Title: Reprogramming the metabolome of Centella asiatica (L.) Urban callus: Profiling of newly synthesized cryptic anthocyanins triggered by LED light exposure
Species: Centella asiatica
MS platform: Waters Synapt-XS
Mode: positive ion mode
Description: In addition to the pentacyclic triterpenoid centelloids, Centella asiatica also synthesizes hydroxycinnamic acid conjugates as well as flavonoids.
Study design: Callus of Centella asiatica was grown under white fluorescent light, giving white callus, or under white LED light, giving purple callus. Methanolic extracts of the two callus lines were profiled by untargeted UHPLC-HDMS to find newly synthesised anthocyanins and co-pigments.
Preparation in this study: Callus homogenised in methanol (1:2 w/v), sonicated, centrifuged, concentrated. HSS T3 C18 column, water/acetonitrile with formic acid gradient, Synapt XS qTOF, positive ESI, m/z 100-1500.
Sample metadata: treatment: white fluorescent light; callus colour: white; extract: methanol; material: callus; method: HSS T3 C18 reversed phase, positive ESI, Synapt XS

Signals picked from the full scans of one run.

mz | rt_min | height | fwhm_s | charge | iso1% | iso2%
462.232 | 0.94 | 3.8e2 | 2 | - | - | -
487.211 | 0.94 | 3.5e2 | 2 | - | - | -
649.265 | 0.94 | 3.4e2 | 2 | - | - | -
168.080 | 0.94 | 3.2e2 | 2 | - | - | -
649.288 | 0.94 | 3.1e2 | 2 | 1 | 48 | -
671.242 | 0.94 | 2.5e2 | 2 | - | - | -
702.336 | 0.95 | 2.0e2 | 1 | - | - | -
223.083 | 0.95 | 1.9e2 | 1 | - | - | -
272.159 | 0.95 | 4.0e2 | 2 | - | - | -
247.101 | 0.95 | 3.3e2 | 2 | - | - | -
448.205 | 0.95 | 5.5e2 | 4 | 1 | 31 | -
198.116 | 0.95 | 4.1e2 | 3 | - | - | -
684.323 | 0.95 | 3.7e2 | 1 | 1 | 30 | -
489.233 | 0.95 | 3.6e2 | 3 | - | - | -
600.319 | 0.95 | 3.6e2 | 2 | - | - | -
145.064 | 0.95 | 3.4e2 | 2 | - | - | -
188.146 | 0.95 | 3.1e2 | 3 | - | - | -
704.286 | 0.95 | 3.1e2 | 2 | - | - | -
525.210 | 0.96 | 5.6e2 | 1 | - | - | -
528.205 | 0.96 | 4.3e2 | 2 | - | - | -
533.199 | 0.96 | 4.0e2 | 2 | 2 | 35 | -
696.285 | 0.96 | 3.3e2 | 1 | 2 | 100 | -
477.189 | 0.96 | 3.2e2 | 1 | - | - | -
354.143 | 0.96 | 3.2e2 | 2 | - | - | -
704.273 | 0.96 | 3.1e2 | 2 | - | - | -
261.060 | 0.96 | 2.6e2 | 3 | - | - | -
164.090 | 0.96 | 2.2e2 | 1 | - | - | -
232.150 | 0.96 | 6.2e2 | 2 | - | - | -
263.037 | 0.96 | 6.1e2 | 2 | - | - | -
190.160 | 0.96 | 3.7e2 | 3 | - | - | -
525.718 | 0.96 | 2.8e2 | 1 | - | - | -
194.067 | 0.96 | 4.6e2 | 2 | - | - | -
351.107 | 0.96 | 4.3e2 | 2 | - | - | -
456.206 | 0.96 | 3.5e2 | 2 | - | - | -
216.117 | 0.96 | 3.3e2 | 2 | - | - | -
444.159 | 0.96 | 2.9e2 | 2 | - | - | -
315.196 | 0.96 | 2.8e2 | 1 | - | - | -
288.136 | 0.96 | 2.7e2 | 2 | - | - | -
199.089 | 0.96 | 2.5e2 | 2 | - | - | -
418.194 | 0.96 | 2.5e2 | 5 | - | - | -
